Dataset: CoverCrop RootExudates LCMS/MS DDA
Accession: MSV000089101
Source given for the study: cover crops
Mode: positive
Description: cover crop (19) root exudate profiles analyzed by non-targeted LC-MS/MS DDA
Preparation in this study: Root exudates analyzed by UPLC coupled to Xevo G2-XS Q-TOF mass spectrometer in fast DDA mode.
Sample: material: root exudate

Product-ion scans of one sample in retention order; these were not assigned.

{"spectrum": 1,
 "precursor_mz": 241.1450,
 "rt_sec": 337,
 "mz_values": [131.0924, 158.0955, 184.1193, 186.1543, 196.1186, 211.1304, 213.1547, 224.1413, 226.1545, 226.1649],
 "intensity_values": [762, 493, 456, 412, 999, 535, 403, 394, 608, 473]}

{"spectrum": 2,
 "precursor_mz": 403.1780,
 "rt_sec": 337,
 "mz_values": [105.0540, 133.0542, 135.0791, 149.0192, 149.0263, 151.0681, 161.0991, 207.0602, 227.1701, 284.1667],
 "intensity_values": [300, 235, 165, 173, 193, 999, 163, 202, 199, 168]}

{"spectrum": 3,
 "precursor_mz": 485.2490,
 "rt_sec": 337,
 "mz_values": [79.0554, 149.0975, 311.2263, 341.1833, 419.2977, 449.3036, 467.2598, 467.3038, 468.2028, 468.3137],
 "intensity_values": [462, 595, 392, 474, 613, 398, 999, 512, 546, 588]}

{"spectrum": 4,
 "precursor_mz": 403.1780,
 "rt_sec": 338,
 "mz_values": [105.0573, 105.0700, 127.0216, 133.0598, 151.0628, 207.0705, 229.0464, 239.1788, 246.0772, 265.1075],
 "intensity_values": [470, 231, 169, 208, 999, 338, 237, 159, 179, 176]}

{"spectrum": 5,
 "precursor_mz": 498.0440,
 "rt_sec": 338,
 "mz_values": [114.0608, 132.0660, 178.1279, 179.0981, 266.9162, 266.9319, 284.9389, 377.1763, 398.9726, 462.0310],
 "intensity_values": [542, 687, 607, 507, 999, 611, 625, 708, 629, 444]}

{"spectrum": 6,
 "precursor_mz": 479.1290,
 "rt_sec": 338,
 "mz_values": [103.0785, 161.1093, 161.1371, 169.1293, 177.0896, 207.0649, 265.1031, 265.1159, 266.1065, 266.1172],
 "intensity_values": [76, 76, 78, 69, 78, 512, 999, 636, 112, 164]}

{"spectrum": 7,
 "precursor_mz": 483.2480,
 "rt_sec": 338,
 "mz_values": [149.1418, 153.0492, 201.1638, 217.1316, 249.0361, 280.2229, 402.1994, 425.1728, 443.1712, 456.1182],
 "intensity_values": [999, 488, 500, 466, 577, 488, 555, 577, 455, 522]}

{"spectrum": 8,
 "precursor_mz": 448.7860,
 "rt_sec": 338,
 "mz_values": [97.0913, 107.0877, 112.1127, 129.0989, 129.1035, 129.1107, 210.1646, 242.1932, 403.2370, 430.2520],
 "intensity_values": [384, 354, 540, 415, 999, 847, 421, 480, 378, 486]}

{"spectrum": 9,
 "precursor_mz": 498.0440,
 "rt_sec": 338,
 "mz_values": [96.0426, 97.0257, 114.0546, 120.0449, 249.0123, 266.9270, 382.1101, 387.2326, 398.9684, 481.2535],
 "intensity_values": [446, 394, 390, 331, 480, 999, 411, 692, 360, 326]}

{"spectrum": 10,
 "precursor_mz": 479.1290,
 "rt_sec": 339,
 "mz_values": [109.0644, 179.0349, 189.0574, 207.0678, 265.1076, 266.1128, 305.0993, 375.1040, 391.1782, 433.3167],
 "intensity_values": [40, 58, 78, 98, 999, 59, 70, 92, 54, 48]}

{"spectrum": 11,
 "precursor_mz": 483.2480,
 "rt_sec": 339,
 "mz_values": [97.0273, 143.0887, 170.1607, 183.1023, 221.1452, 231.1819, 296.1736, 341.2552, 389.1808, 392.1481],
 "intensity_values": [710, 695, 680, 855, 681, 956, 724, 782, 999, 971]}

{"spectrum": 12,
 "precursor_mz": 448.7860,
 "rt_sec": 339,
 "mz_values": [84.0799, 86.0965, 112.1101, 129.1010, 151.0693, 270.1969, 270.2062, 279.1668, 341.2500, 388.1883],
 "intensity_values": [273, 454, 350, 999, 324, 467, 279, 310, 357, 500]}
